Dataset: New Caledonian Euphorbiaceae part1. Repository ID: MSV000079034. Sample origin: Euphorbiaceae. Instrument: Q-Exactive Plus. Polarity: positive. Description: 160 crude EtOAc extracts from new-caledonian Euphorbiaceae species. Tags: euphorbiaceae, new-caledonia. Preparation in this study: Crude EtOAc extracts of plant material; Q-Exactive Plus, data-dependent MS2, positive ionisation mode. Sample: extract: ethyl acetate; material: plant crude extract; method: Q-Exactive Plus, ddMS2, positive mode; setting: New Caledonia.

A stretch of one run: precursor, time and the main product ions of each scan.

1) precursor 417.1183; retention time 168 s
- 132.057; 48.9
- 133.065; 25.3
- 160.052; 36.5
- 161.060; 100.0
- 167.070; 38.3
- 180.078; 39.1
- 192.078; 59.4
- 207.029; 80.9
- 221.044; 44.8
- 367.081; 27.0

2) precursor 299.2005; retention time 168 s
- 147.081; 13.0
- 173.096; 10.2
- 187.111; 20.0
- 199.111; 16.1
- 211.111; 29.9
- 213.127; 100.0
- 225.127; 18.7
- 239.143; 12.4
- 281.189; 18.8
- 299.200; 74.6

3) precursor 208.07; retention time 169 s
- 136.052; 10.5
- 148.052; 11.8
- 151.075; 68.6
- 152.079; 9.9
- 163.039; 8.6
- 179.070; 50.8
- 180.073; 10.2
- 191.033; 11.9
- 192.041; 30.8
- 208.068; 100.0

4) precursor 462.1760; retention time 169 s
- 114.091; 100.0
- 161.059; 80.5
- 180.078; 34.7
- 181.086; 32.8
- 192.078; 52.8
- 207.029; 60.7
- 221.044; 54.8
- 263.054; 36.7
- 367.081; 45.7
- 417.118; 62.7

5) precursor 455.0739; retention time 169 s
- 69.070; 3.8
- 89.911; 3.5
- 114.091; 100.0
- 115.095; 5.3
- 209.164; 16.3
- 210.168; 3.4
- 227.177; 3.5
- 228.159; 17.6
- 229.164; 3.1
- 356.332; 4.5

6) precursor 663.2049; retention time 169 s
- 217.048; 8.4
- 232.070; 100.0
- 233.074; 6.7
- 389.063; 29.8
- 404.086; 96.6
- 405.091; 14.3
- 422.098; 11.8
- 423.105; 89.7
- 424.108; 9.1
- 453.114; 19.7

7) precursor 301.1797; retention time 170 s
- 95.086; 5.0
- 109.101; 8.8
- 117.070; 6.0
- 121.065; 97.8
- 133.101; 5.2
- 135.080; 14.5
- 137.096; 5.6
- 163.075; 64.1
- 187.111; 4.9
- 301.179; 100.0

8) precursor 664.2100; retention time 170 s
- 217.047; 12.7
- 232.070; 100.0
- 233.074; 20.0
- 389.063; 37.0
- 390.069; 11.5
- 404.086; 95.2
- 405.091; 41.8
- 423.105; 89.6
- 424.108; 30.3
- 453.116; 22.5

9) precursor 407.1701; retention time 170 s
- 114.091; 18.4
- 119.049; 17.4
- 133.065; 30.3
- 151.075; 48.3
- 161.060; 49.6
- 167.070; 36.6
- 177.054; 55.2
- 179.070; 100.0
- 192.078; 37.9
- 193.086; 15.4

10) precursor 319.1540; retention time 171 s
- 69.070; 14.6
- 97.065; 31.1
- 189.091; 47.9
- 203.070; 38.9
- 217.086; 100.0
- 231.137; 16.4
- 233.081; 17.7
- 273.148; 33.1
- 283.133; 26.5
- 301.143; 53.0

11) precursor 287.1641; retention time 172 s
- 97.065; 20.4
- 163.075; 47.6
- 175.075; 20.3
- 177.091; 13.8
- 185.060; 28.7
- 189.091; 100.0
- 201.091; 40.9
- 203.106; 45.5
- 217.086; 17.2
- 287.164; 42.1

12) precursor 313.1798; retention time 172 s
- 111.080; 33.9
- 199.111; 21.9
- 203.106; 31.7
- 209.096; 20.0
- 211.111; 100.0
- 213.127; 36.9
- 227.106; 13.4
- 277.157; 15.4
- 295.169; 14.7
- 313.179; 67.6

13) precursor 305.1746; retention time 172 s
- 121.101; 15.7
- 137.060; 19.9
- 151.039; 58.6
- 163.075; 28.9
- 177.091; 41.0
- 189.091; 18.1
- 201.091; 22.4
- 203.106; 100.0
- 269.153; 13.5
- 305.175; 92.2

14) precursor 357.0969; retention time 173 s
- 133.065; 5.9
- 146.036; 11.4
- 147.044; 10.1
- 148.052; 5.2
- 149.023; 8.4
- 161.059; 100.0
- 162.067; 22.0
- 179.034; 42.9
- 327.086; 4.9
- 339.086; 12.4

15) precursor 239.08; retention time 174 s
- 176.046; 19.2
- 177.050; 70.3
- 179.066; 25.1
- 192.037; 19.9
- 194.053; 39.6
- 205.045; 41.2
- 208.032; 43.9
- 223.055; 100.0
- 224.057; 24.8
- 239.081; 94.6

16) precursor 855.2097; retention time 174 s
- 63.896; 13.9
- 229.010; 100.0
- 230.014; 5.8
- 233.078; 51.6
- 439.100; 86.7
- 440.102; 13.2

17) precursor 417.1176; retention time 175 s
- 131.049; 19.4
- 132.057; 52.0
- 133.065; 14.7
- 160.052; 39.8
- 161.059; 100.0
- 175.075; 12.1
- 180.078; 11.8
- 192.078; 57.0
- 207.029; 31.6
- 367.081; 29.1

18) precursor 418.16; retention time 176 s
- 132.057; 17.1
- 160.052; 11.4
- 161.060; 45.6
- 167.070; 100.0
- 168.074; 13.8
- 173.060; 21.9
- 180.078; 12.4
- 181.049; 40.0
- 192.078; 19.1
- 207.029; 13.7

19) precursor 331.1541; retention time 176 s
- 64.004; 3.0
- 187.111; 4.2
- 213.091; 4.2
- 231.101; 9.6
- 269.080; 20.5
- 270.084; 7.8
- 271.096; 5.8
- 315.086; 78.4
- 316.089; 36.8
- 331.153; 100.0

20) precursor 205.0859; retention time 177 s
- 115.054; 10.4
- 117.070; 45.8
- 145.065; 100.0
- 146.068; 7.2
- 155.060; 19.8
- 161.059; 6.0
- 173.060; 58.7
- 176.046; 5.6
- 190.062; 14.9
- 205.085; 6.4

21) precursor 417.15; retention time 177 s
- 132.057; 14.8
- 160.051; 11.9
- 161.059; 42.9
- 167.070; 100.0
- 173.060; 22.4
- 179.034; 48.8
- 181.049; 27.9
- 191.070; 10.9
- 192.078; 25.6
- 207.029; 67.3

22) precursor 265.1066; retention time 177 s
- 64.081; 9.0
- 64.085; 10.0
- 117.070; 12.4
- 145.065; 48.8
- 173.060; 100.0
- 190.062; 22.3
- 203.070; 13.5
- 205.086; 29.0
- 217.086; 43.2
- 236.068; 8.6

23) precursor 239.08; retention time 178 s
- 176.046; 18.3
- 177.050; 60.5
- 179.066; 23.5
- 192.037; 19.0
- 194.053; 37.5
- 205.045; 34.6
- 208.032; 42.1
- 223.055; 100.0
- 224.057; 24.0
- 239.081; 83.5

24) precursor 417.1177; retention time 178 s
- 132.057; 12.6
- 133.065; 11.9
- 161.060; 45.1
- 167.070; 49.1
- 173.059; 10.6
- 179.034; 72.5
- 181.049; 18.2
- 191.070; 12.2
- 192.078; 25.6
- 207.029; 100.0

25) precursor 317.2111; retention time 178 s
- 105.070; 24.3
- 161.096; 31.5
- 169.101; 23.0
- 183.117; 23.2
- 185.132; 23.3
- 187.112; 42.9
- 213.127; 45.7
- 281.190; 26.0
- 299.200; 82.7
- 317.211; 100.0

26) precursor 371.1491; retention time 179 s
- 137.060; 100.0
- 159.080; 32.9
- 167.070; 52.4
- 187.075; 27.3
- 217.086; 93.2
- 249.091; 27.4
- 261.091; 41.9
- 285.076; 54.7
- 300.100; 56.9
- 321.112; 26.5

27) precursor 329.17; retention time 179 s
- 225.091; 7.5
- 227.106; 3.6
- 229.086; 14.4
- 243.102; 100.0
- 244.105; 6.4
- 269.081; 20.8
- 293.155; 3.4
- 311.163; 7.0
- 315.086; 96.9
- 329.174; 23.4

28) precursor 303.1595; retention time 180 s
- 119.086; 27.8
- 121.102; 25.9
- 137.096; 21.8
- 145.101; 24.2
- 153.055; 100.0
- 163.112; 20.7
- 167.071; 21.8
- 215.179; 18.6
- 217.086; 57.3
- 303.159; 62.1

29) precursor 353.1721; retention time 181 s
- 161.023; 1.5
- 193.050; 4.0
- 221.044; 25.5
- 236.044; 1.4
- 236.068; 43.3
- 325.050; 3.6
- 343.061; 4.2
- 353.172; 100.0

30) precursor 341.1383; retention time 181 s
- 137.060; 100.0
- 175.075; 23.6
- 187.075; 33.3
- 189.091; 20.1
- 211.075; 18.4
- 239.070; 29.6
- 263.106; 35.5
- 270.088; 36.1
- 271.096; 37.6
- 291.101; 74.7

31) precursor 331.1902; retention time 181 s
- 121.101; 1.4
- 161.096; 3.3
- 177.055; 3.6
- 177.091; 1.7
- 243.101; 1.1
- 271.169; 1.1
- 289.179; 4.3
- 313.179; 12.1
- 314.183; 1.3
- 331.190; 100.0

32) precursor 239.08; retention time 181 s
- 176.046; 14.6
- 177.050; 55.2
- 179.066; 24.2
- 192.037; 29.8
- 194.053; 35.6
- 205.045; 40.8
- 208.032; 40.5
- 223.055; 100.0
- 224.057; 21.8
- 239.081; 85.6

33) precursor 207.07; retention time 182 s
- 136.052; 13.0
- 148.051; 15.3
- 151.075; 100.0
- 163.039; 9.4
- 163.075; 9.7
- 168.008; 29.7
- 177.013; 26.9
- 179.070; 83.8
- 191.034; 16.0
- 192.041; 42.5

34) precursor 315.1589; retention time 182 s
- 111.081; 47.9
- 201.091; 23.5
- 203.070; 48.9
- 205.086; 48.7
- 217.086; 100.0
- 229.086; 79.3
- 237.127; 27.0
- 243.102; 48.3
- 255.137; 22.4
- 279.138; 26.9

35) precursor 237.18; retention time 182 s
- 148.052; 9.2
- 176.047; 71.8
- 178.062; 23.7
- 191.034; 14.6
- 193.049; 43.3
- 204.042; 42.2
- 207.029; 40.1
- 209.080; 11.1
- 222.052; 100.0
- 223.056; 9.3

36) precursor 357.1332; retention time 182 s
- 133.065; 34.3
- 137.059; 100.0
- 161.060; 57.9
- 165.055; 46.0
- 177.054; 47.3
- 247.075; 37.2
- 261.090; 52.1
- 277.086; 35.4
- 289.086; 40.0
- 307.096; 48.7

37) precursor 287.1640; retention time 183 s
- 163.075; 9.7
- 175.112; 7.2
- 185.060; 6.8
- 189.091; 23.9
- 195.092; 16.6
- 201.091; 100.0
- 201.127; 10.6
- 202.094; 8.1
- 217.085; 5.2
- 287.163; 10.9

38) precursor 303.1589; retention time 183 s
- 121.065; 9.0
- 121.101; 7.3
- 135.044; 9.2
- 145.101; 4.4
- 153.055; 18.2
- 163.075; 6.7
- 167.070; 4.4
- 185.096; 4.4
- 217.086; 11.4
- 303.160; 100.0

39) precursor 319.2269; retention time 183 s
- 107.086; 39.0
- 109.101; 30.1
- 119.086; 26.9
- 121.101; 47.4
- 135.080; 27.2
- 135.117; 96.3
- 149.096; 26.3
- 257.189; 34.5
- 301.215; 28.5
- 319.226; 100.0

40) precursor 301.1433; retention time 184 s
- 121.065; 4.0
- 217.086; 100.0
- 218.089; 6.2
- 241.086; 4.2
- 254.093; 4.0
- 255.101; 4.1
- 268.109; 28.7
- 283.133; 56.1
- 283.167; 4.9
- 284.136; 5.5

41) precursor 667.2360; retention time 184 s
- 203.067; 4.8
- 205.047; 10.6
- 219.062; 4.3
- 249.073; 3.4
- 425.120; 31.0
- 426.122; 4.0
- 440.144; 100.0
- 441.147; 12.2
- 667.236; 10.3

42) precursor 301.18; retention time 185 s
- 217.086; 100.0
- 218.089; 7.2
- 223.111; 3.8
- 241.086; 3.9
- 254.093; 4.1
- 255.101; 4.5
- 268.109; 29.0
- 283.133; 54.5
- 284.136; 5.9
- 301.179; 20.4

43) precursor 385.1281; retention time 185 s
- 132.057; 30.6
- 133.028; 23.3
- 137.060; 21.9
- 160.052; 26.3
- 161.060; 41.4
- 165.055; 35.5
- 177.054; 18.5
- 191.070; 19.1
- 192.078; 100.0
- 280.073; 20.1

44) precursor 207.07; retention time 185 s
- 65.076; 8.6
- 136.052; 13.0
- 146.068; 7.1
- 148.052; 20.0
- 151.075; 100.0
- 163.039; 10.2
- 163.075; 8.8
- 179.070; 84.0
- 191.033; 13.3
- 192.041; 43.3

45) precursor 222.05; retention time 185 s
- 107.049; 15.4
- 135.044; 20.7
- 163.039; 93.5
- 164.042; 17.9
- 165.055; 4.5
- 177.054; 14.9
- 193.049; 10.9
- 206.021; 31.8
- 207.025; 7.7
- 222.047; 100.0

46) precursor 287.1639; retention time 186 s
- 163.075; 23.0
- 171.080; 18.5
- 175.075; 12.7
- 177.091; 21.7
- 189.091; 23.1
- 201.091; 18.6
- 203.106; 100.0
- 229.122; 10.9
- 269.153; 12.2
- 287.164; 20.5

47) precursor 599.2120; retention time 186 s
- 81.034; 13.9
- 153.054; 27.7
- 167.070; 43.8
- 168.078; 27.6
- 173.059; 22.1
- 178.062; 18.6
- 205.086; 18.4
- 217.086; 12.4
- 286.083; 20.8
- 315.086; 100.0

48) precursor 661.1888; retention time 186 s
- 230.054; 10.9
- 231.063; 39.6
- 381.096; 12.2
- 389.063; 27.1
- 401.123; 11.8
- 404.086; 63.5
- 405.091; 10.5
- 423.104; 100.0
- 424.107; 8.6
- 453.115; 11.6

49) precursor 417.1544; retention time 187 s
- 161.060; 12.4
- 167.070; 100.0
- 173.060; 23.9
- 179.034; 11.6
- 181.049; 62.3
- 191.070; 32.8
- 207.029; 16.3
- 263.091; 19.3
- 356.125; 12.8
- 371.149; 25.2

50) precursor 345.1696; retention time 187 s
- 137.059; 26.0
- 151.075; 94.7
- 163.075; 28.3
- 165.091; 100.0
- 189.091; 46.8
- 192.065; 35.4
- 239.107; 29.6
- 241.122; 34.8
- 243.101; 23.0
- 267.136; 26.3

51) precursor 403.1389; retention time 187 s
- 132.057; 23.9
- 133.029; 23.8
- 137.060; 37.2
- 160.052; 24.9
- 161.060; 41.4
- 165.055; 80.0
- 167.070; 23.0
- 177.054; 22.6
- 180.078; 21.4
- 192.078; 100.0

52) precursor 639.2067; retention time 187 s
- 191.070; 29.7
- 231.065; 49.2
- 235.059; 40.2
- 309.076; 24.5
- 341.102; 50.0
- 351.086; 25.4
- 353.103; 27.6
- 369.096; 100.0
- 381.097; 78.3
- 401.123; 83.4

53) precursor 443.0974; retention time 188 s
- 218.057; 10.3
- 327.086; 40.2
- 355.081; 27.4
- 383.076; 61.4
- 384.081; 12.5
- 387.107; 100.0
- 388.110; 12.3
- 400.078; 21.8
- 415.101; 15.5
- 443.097; 46.3

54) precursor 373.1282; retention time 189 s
- 131.049; 26.1
- 133.028; 32.5
- 137.060; 64.8
- 147.044; 37.6
- 149.059; 26.6
- 162.067; 84.2
- 165.054; 100.0
- 177.054; 32.5
- 193.049; 22.4
- 323.091; 34.5

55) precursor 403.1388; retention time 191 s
- 133.028; 21.1
- 137.060; 41.3
- 160.052; 21.4
- 161.059; 47.2
- 165.054; 80.1
- 167.070; 27.3
- 177.054; 25.6
- 191.070; 22.0
- 192.078; 100.0
- 193.049; 21.6

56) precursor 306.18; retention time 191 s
- 121.101; 13.8
- 151.039; 100.0
- 152.042; 15.0
- 201.091; 18.4
- 202.094; 4.8
- 306.178; 43.6

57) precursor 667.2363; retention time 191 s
- 203.068; 6.3
- 205.047; 13.4
- 219.063; 4.5
- 249.075; 3.6
- 425.121; 29.7
- 439.135; 4.0
- 440.144; 100.0
- 441.146; 10.0
- 667.236; 7.7

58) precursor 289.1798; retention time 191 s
- 121.101; 2.6
- 135.044; 6.3
- 135.080; 1.4
- 161.096; 4.1
- 173.096; 1.5
- 175.075; 2.6
- 185.096; 12.9
- 187.112; 1.5
- 253.159; 1.6
- 289.179; 100.0

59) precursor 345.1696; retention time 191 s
- 163.075; 17.6
- 197.096; 19.3
- 198.104; 37.4
- 199.111; 30.6
- 211.111; 100.0
- 239.143; 24.4
- 257.117; 21.9
- 285.148; 20.2
- 299.163; 15.9
- 327.158; 10.9

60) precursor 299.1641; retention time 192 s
- 197.096; 82.5
- 199.111; 18.0
- 211.111; 100.0
- 212.118; 23.3
- 213.127; 16.9
- 239.107; 10.4
- 239.143; 81.9
- 243.101; 21.6
- 253.158; 24.9
- 299.164; 62.9

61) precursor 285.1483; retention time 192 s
- 183.080; 14.3
- 197.096; 100.0
- 198.103; 73.1
- 199.110; 16.3
- 201.091; 11.1
- 225.126; 4.2
- 239.143; 5.8
- 285.148; 5.4

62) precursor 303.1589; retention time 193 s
- 109.101; 12.3
- 137.096; 9.6
- 145.065; 14.5
- 151.039; 54.4
- 151.111; 11.9
- 179.106; 5.3
- 191.070; 5.1
- 201.091; 7.8
- 217.086; 5.8
- 303.159; 100.0

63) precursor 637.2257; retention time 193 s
- 303.159; 9.5
- 425.120; 29.8
- 440.144; 100.0
- 441.148; 11.8
- 637.224; 12.4

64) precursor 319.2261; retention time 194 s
- 119.086; 49.0
- 121.101; 67.1
- 147.080; 100.0
- 165.091; 30.3
- 171.117; 27.4
- 189.127; 48.1
- 263.164; 37.5
- 277.215; 94.6
- 301.215; 44.1
- 319.225; 61.9

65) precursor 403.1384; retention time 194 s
- 133.028; 25.4
- 137.060; 43.3
- 161.060; 30.6
- 165.054; 100.0
- 167.070; 34.4
- 177.054; 86.7
- 180.078; 17.9
- 192.078; 74.5
- 193.049; 28.1
- 363.138; 49.3

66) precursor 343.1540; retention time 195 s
- 69.070; 2.9
- 177.054; 7.4
- 295.096; 4.2
- 301.143; 7.0
- 310.119; 6.8
- 313.106; 4.8
- 325.143; 20.5
- 326.146; 2.3
- 328.130; 12.8
- 343.154; 100.0

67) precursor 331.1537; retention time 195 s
- 131.049; 16.6
- 159.080; 21.2
- 169.101; 16.4
- 187.111; 79.6
- 213.091; 56.0
- 215.106; 20.2
- 231.101; 100.0
- 313.180; 25.1
- 315.049; 16.7
- 315.086; 16.1

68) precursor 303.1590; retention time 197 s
- 109.101; 12.0
- 137.096; 8.6
- 145.065; 15.4
- 151.039; 50.2
- 151.112; 10.4
- 179.106; 5.5
- 201.091; 7.5
- 217.086; 5.4
- 273.148; 5.9
- 303.159; 100.0

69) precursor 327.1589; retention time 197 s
- 161.059; 6.8
- 225.091; 8.1
- 227.106; 39.8
- 243.101; 100.0
- 244.104; 7.4
- 266.130; 19.0
- 267.137; 16.5
- 291.137; 10.0
- 309.148; 45.5
- 327.158; 29.8

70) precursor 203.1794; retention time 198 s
- 81.070; 26.5
- 95.086; 47.9
- 105.070; 64.8
- 107.086; 26.0
- 109.101; 49.9
- 119.086; 52.4
- 133.101; 52.5
- 147.117; 94.5
- 161.132; 37.2
- 203.179; 100.0

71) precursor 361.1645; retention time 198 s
- 151.075; 27.7
- 163.075; 38.5
- 199.075; 33.5
- 213.091; 51.4
- 214.099; 100.0
- 215.106; 54.8
- 227.106; 53.7
- 255.137; 61.1
- 273.111; 48.0
- 301.143; 61.0

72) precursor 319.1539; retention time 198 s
- 139.039; 13.8
- 145.064; 22.3
- 151.039; 23.6
- 177.091; 26.8
- 191.070; 15.1
- 205.086; 100.0
- 209.096; 10.5
- 217.086; 42.1
- 241.121; 15.4
- 255.138; 11.7

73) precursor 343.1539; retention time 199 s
- 213.091; 26.1
- 214.098; 31.1
- 217.086; 31.0
- 227.106; 32.1
- 228.114; 25.5
- 241.085; 41.4
- 255.101; 30.2
- 255.137; 23.3
- 256.109; 100.0
- 343.153; 34.4

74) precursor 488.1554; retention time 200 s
- 114.091; 6.0
- 206.057; 4.8
- 207.065; 66.9
- 208.069; 4.8
- 209.044; 100.0
- 210.048; 4.8
- 221.044; 15.0
- 443.096; 15.6

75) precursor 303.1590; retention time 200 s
- 109.101; 9.1
- 137.096; 6.5
- 145.064; 11.4
- 151.039; 42.7
- 151.112; 9.0
- 179.106; 4.0
- 201.091; 7.1
- 217.086; 5.2
- 273.148; 15.1
- 303.159; 100.0

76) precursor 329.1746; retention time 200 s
- 123.117; 2.7
- 161.096; 3.7
- 227.106; 3.1
- 243.102; 2.6
- 287.163; 5.2
- 299.091; 2.9
- 311.164; 23.1
- 312.167; 2.4
- 314.115; 5.0
- 329.174; 100.0

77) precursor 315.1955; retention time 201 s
- 159.080; 32.6
- 163.075; 76.4
- 173.096; 51.3
- 187.111; 45.0
- 213.127; 40.6
- 215.143; 100.0
- 254.057; 39.0
- 269.080; 72.4
- 297.184; 89.5
- 315.195; 60.4

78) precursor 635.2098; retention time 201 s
- 79.978; 4.9
- 232.070; 32.7
- 233.076; 10.5
- 235.060; 7.8
- 410.133; 6.5
- 425.120; 100.0
- 426.122; 5.4
- 440.142; 7.9

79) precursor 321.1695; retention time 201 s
- 159.117; 9.3
- 173.132; 27.6
- 183.117; 17.5
- 187.111; 9.8
- 201.127; 100.0
- 215.142; 15.2
- 229.122; 16.9
- 243.138; 29.2
- 247.132; 15.1
- 271.132; 13.2

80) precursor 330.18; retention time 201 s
- 161.096; 13.0
- 177.055; 4.6
- 227.107; 8.0
- 243.101; 6.7
- 269.154; 5.1
- 287.164; 14.0
- 288.167; 4.5
- 311.164; 60.7
- 312.167; 24.3
- 330.178; 100.0

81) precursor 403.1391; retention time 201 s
- 153.055; 64.7
- 167.034; 28.9
- 167.070; 66.7
- 169.050; 17.5
- 181.050; 65.3
- 203.070; 21.9
- 217.086; 100.0
- 223.060; 23.7
- 269.080; 59.8
- 315.086; 99.1

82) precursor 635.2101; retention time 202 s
- 232.071; 17.3
- 233.077; 6.9
- 235.061; 35.7
- 236.064; 4.4
- 397.125; 5.0
- 425.120; 100.0
- 426.123; 35.7
- 635.208; 6.2

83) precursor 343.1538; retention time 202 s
- 213.090; 13.6
- 217.086; 100.0
- 227.106; 48.7
- 241.086; 15.8
- 255.102; 22.6
- 255.138; 30.3
- 256.109; 21.4
- 265.122; 17.2
- 283.132; 27.5
- 297.148; 21.3

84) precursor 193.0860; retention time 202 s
- 105.070; 66.6
- 106.073; 4.3
- 115.054; 9.4
- 133.065; 87.2
- 133.101; 4.5
- 135.117; 9.1
- 143.060; 8.2
- 161.060; 100.0
- 162.063; 6.1
- 193.086; 13.1

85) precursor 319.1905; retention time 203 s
- 95.086; 5.6
- 107.086; 6.8
- 119.086; 5.6
- 121.101; 23.9
- 165.054; 100.0
- 205.086; 7.1
- 215.107; 7.0
- 217.085; 12.0
- 301.215; 6.3
- 319.190; 71.4

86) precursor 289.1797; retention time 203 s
- 64.032; 2.8
- 105.070; 1.6
- 121.101; 2.3
- 135.044; 10.1
- 161.060; 2.1
- 177.091; 1.6
- 185.096; 13.5
- 187.112; 2.0
- 253.158; 2.8
- 289.179; 100.0

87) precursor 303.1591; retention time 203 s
- 109.101; 4.4
- 137.096; 4.6
- 145.065; 6.3
- 151.039; 27.8
- 151.111; 5.5
- 179.106; 2.9
- 201.091; 5.0
- 217.085; 3.4
- 273.148; 27.9
- 303.159; 100.0

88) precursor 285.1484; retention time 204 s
- 187.112; 4.4
- 201.091; 100.0
- 202.094; 8.0
- 225.127; 3.4
- 239.106; 4.3
- 239.143; 4.3
- 252.114; 18.9
- 267.138; 53.1
- 268.141; 5.7
- 285.148; 5.2

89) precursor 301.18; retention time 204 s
- 133.065; 4.4
- 161.096; 4.2
- 185.096; 4.2
- 199.111; 6.7
- 215.107; 3.1
- 217.086; 3.3
- 227.105; 2.7
- 271.133; 7.2
- 283.168; 3.2
- 301.179; 100.0

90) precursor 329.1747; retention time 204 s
- 121.101; 14.4
- 161.096; 4.6
- 175.076; 5.1
- 201.090; 7.0
- 213.091; 4.6
- 227.106; 9.2
- 269.153; 6.2
- 287.164; 5.1
- 311.164; 22.6
- 329.174; 100.0

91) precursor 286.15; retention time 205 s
- 187.112; 4.2
- 201.091; 100.0
- 202.094; 25.3
- 225.091; 3.4
- 239.106; 3.7
- 239.143; 4.4
- 252.114; 20.1
- 253.117; 6.9
- 267.138; 47.9
- 268.141; 19.0

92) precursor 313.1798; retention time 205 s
- 157.101; 8.4
- 169.101; 15.7
- 171.117; 10.0
- 185.132; 8.2
- 199.111; 9.0
- 213.127; 100.0
- 214.131; 8.1
- 229.086; 66.5
- 295.133; 26.0
- 313.179; 58.7

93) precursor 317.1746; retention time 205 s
- 95.086; 62.4
- 109.101; 76.3
- 135.117; 65.7
- 145.101; 62.1
- 185.096; 71.5
- 213.091; 67.6
- 231.101; 77.6
- 233.081; 100.0
- 253.158; 59.8
- 299.164; 98.9

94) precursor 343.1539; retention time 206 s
- 137.059; 19.0
- 161.059; 100.0
- 163.075; 20.2
- 175.075; 41.0
- 261.090; 16.5
- 265.085; 54.4
- 293.117; 42.0
- 297.111; 18.7
- 311.127; 50.3
- 343.153; 23.2

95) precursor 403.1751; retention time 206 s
- 161.096; 28.5
- 171.080; 8.1
- 174.067; 20.5
- 189.091; 100.0
- 190.094; 5.9
- 209.044; 12.4
- 217.086; 70.3
- 221.116; 9.9
- 234.088; 17.7
- 249.112; 60.9

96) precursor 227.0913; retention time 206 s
- 152.083; 18.5
- 153.054; 26.8
- 168.078; 100.0
- 169.081; 6.3
- 180.174; 8.7
- 184.073; 26.0
- 195.065; 90.8
- 196.068; 7.2
- 199.096; 8.3
- 212.067; 11.4

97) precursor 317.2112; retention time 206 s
- 95.086; 21.0
- 107.086; 22.7
- 109.101; 21.9
- 135.080; 22.4
- 147.080; 20.3
- 231.102; 20.6
- 247.169; 22.4
- 255.174; 29.2
- 299.164; 28.6
- 317.211; 100.0

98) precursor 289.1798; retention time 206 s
- 121.101; 5.7
- 135.044; 19.7
- 137.059; 11.9
- 163.075; 12.0
- 177.091; 20.4
- 185.096; 19.7
- 189.091; 7.1
- 201.090; 6.2
- 203.106; 6.6
- 289.179; 100.0

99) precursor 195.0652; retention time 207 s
- 79.055; 6.7
- 109.065; 6.2
- 124.052; 7.5
- 139.075; 14.4
- 151.039; 10.2
- 152.047; 28.5
- 167.034; 9.2
- 167.070; 6.6
- 180.042; 9.1
- 195.065; 100.0

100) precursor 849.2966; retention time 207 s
- 191.070; 23.8
- 231.065; 34.1
- 235.059; 31.7
- 249.076; 14.9
- 341.102; 35.8
- 351.086; 17.7
- 353.102; 20.3
- 369.096; 74.5
- 381.097; 77.7
- 401.123; 100.0
